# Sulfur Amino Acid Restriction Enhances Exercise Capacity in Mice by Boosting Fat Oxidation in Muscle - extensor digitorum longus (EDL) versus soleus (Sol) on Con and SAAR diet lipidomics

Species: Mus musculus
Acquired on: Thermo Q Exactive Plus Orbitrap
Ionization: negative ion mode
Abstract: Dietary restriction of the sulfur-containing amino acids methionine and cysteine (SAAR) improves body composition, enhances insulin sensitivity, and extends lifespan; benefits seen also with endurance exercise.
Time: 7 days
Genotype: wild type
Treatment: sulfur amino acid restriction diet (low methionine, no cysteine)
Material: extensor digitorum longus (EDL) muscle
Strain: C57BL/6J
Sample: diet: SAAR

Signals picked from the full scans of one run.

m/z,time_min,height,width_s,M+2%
692.960,10.70,2.3e4,36,-
719.345,10.70,2.1e4,44,-
704.963,10.70,1.8e4,19,-
495.216,10.70,1.6e4,20,-
263.165,10.70,1.5e4,13,-
202.903,10.73,3.0e4,37,-
415.234,10.73,2.2e4,14,-
699.190,10.73,2.1e4,9,-
455.166,10.73,1.7e4,9,-
329.249,10.75,9.3e4,9,-
467.239,10.75,3.4e4,14,-
761.926,10.75,3.3e4,9,-
464.075,10.75,3.0e4,10,-
819.650,10.75,1.5e4,23,-
265.947,10.77,2.5e4,94,-
404.105,10.77,1.8e4,34,-
339.145,10.77,1.7e4,13,-
304.935,10.77,1.7e4,37,-
760.280,10.80,3.5e4,10,-
763.258,10.80,2.6e4,10,-
261.813,10.80,2.6e4,104,-
317.125,10.80,2.0e4,11,-
371.171,10.80,1.8e4,24,-
646.955,10.80,1.6e4,13,-
466.071,10.82,2.4e4,11,-
209.082,10.82,2.1e4,10,-
503.230,10.82,1.6e4,14,-
445.244,10.82,1.6e4,21,-
215.129,10.85,4.0e4,13,-
476.338,10.85,2.5e4,99,-
331.177,10.85,2.4e4,16,-
285.098,10.85,2.3e4,39,-
241.072,10.85,2.2e4,36,-
347.151,10.85,2.1e4,26,-
393.172,10.87,7.5e4,41,-
216.880,10.87,7.0e4,113,-
613.541,10.87,5.1e4,7,-
431.112,10.87,4.4e4,11,-
254.842,10.87,3.9e4,7,-
559.473,10.87,3.0e4,7,-
315.254,10.87,2.9e4,13,-
310.177,10.87,2.9e4,8,-
299.114,10.87,2.7e4,114,-
340.211,10.89,8.9e4,11,-
583.245,10.89,8.8e4,11,-
484.213,10.89,8.8e4,8,-
420.068,10.89,7.9e4,10,-
477.198,10.89,6.9e4,8,-
435.314,10.89,6.1e4,7,-
221.889,10.89,5.8e4,8,-
474.286,10.89,5.6e4,13,-
430.113,10.89,5.3e4,13,-
631.422,10.89,4.5e4,8,-
413.220,10.89,4.5e4,6,-
779.464,10.89,4.4e4,6,-
283.228,10.89,4.4e4,16,-
353.210,10.89,4.3e4,7,-
225.113,10.89,4.1e4,147,-
355.158,10.89,4.0e4,11,-
411.348,10.89,3.9e4,7,-
663.969,10.89,3.9e4,7,-
983.875,10.89,3.7e4,7,-
341.161,10.89,3.6e4,46,-
435.115,10.89,3.4e4,8,-
793.588,10.89,3.0e4,10,-
788.624,10.89,2.1e4,17,-
487.307,10.89,1.8e4,33,-
275.150,10.89,1.6e4,18,-
477.233,10.89,1.6e4,10,-
460.343,10.92,1.0e5,10,-
305.249,10.92,1.0e5,13,-
395.195,10.92,9.2e4,8,-
697.461,10.92,8.6e4,8,-
433.113,10.92,7.4e4,10,-
664.965,10.92,7.2e4,11,-
351.221,10.92,6.8e4,8,-
373.187,10.92,5.5e4,14,-
295.155,10.92,5.3e4,7,-
431.194,10.92,4.9e4,8,-
219.892,10.92,4.6e4,10,-
559.201,10.92,3.7e4,7,-
297.135,10.92,3.5e4,13,-
665.356,10.92,3.2e4,18,-
429.112,10.92,3.2e4,7,-
391.197,10.92,2.1e4,7,-
263.128,10.92,2.0e4,21,-
422.215,10.92,2.0e4,7,-
347.171,10.92,1.8e4,23,-
401.182,10.92,1.5e4,23,-
523.330,10.92,1.3e4,13,-
432.114,10.94,6.2e4,7,-
393.268,10.94,5.6e4,8,-
758.950,10.94,5.1e4,39,-
323.221,10.94,4.6e4,16,-
269.140,10.94,4.6e4,8,-
281.176,10.94,4.4e4,13,-
665.248,10.94,4.0e4,11,-
553.375,10.94,3.9e4,4,-
427.114,10.94,3.9e4,13,-
301.130,10.94,3.7e4,195,-
